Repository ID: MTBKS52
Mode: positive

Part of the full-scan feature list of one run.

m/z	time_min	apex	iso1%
236.173	7.77	4.1e0	-
109.106	7.77	3.0e0	-
1281.830	7.77	2.0e0	-
160.968	7.78	7.1e0	-
112.519	7.78	6.1e0	-
158.004	7.79	1.3e1	-
102.017	7.79	8.4e0	-
128.035	7.79	3.0e0	-
1469.013	7.79	3.0e0	-
111.521	7.80	1.4e1	-
111.983	7.80	2.8e1	-
130.007	7.81	1.0e1	-
117.934	7.81	8.1e0	-
139.031	7.82	4.1e0	-
159.962	7.84	1.2e1	-
156.966	7.85	1.1e1	-
116.981	7.85	4.1e0	-
112.095	7.86	3.0e0	-
568.329	7.87	1.0e1	-
142.963	7.87	7.1e0	-
100.015	7.87	6.1e0	-
532.303	7.87	4.1e0	-
101.513	7.87	3.0e0	-
112.523	7.88	5.8e0	-
218.931	7.88	2.0e0	-
639.230	7.89	1.4e1	-
638.241	7.90	2.4e1	-
169.979	7.90	1.9e1	-
102.085	7.91	3.0e0	-
138.976	7.91	3.0e0	-
408.811	7.91	3.0e0	-
171.995	7.92	1.4e1	-
299.245	7.92	4.1e0	-
143.049	7.93	7.1e0	-
112.516	7.94	8.1e0	-
147.969	7.95	8.1e0	-
113.018	7.96	1.2e1	-
185.988	7.96	6.0e0	-
117.949	7.97	1.2e1	-
1461.175	7.97	3.0e0	-
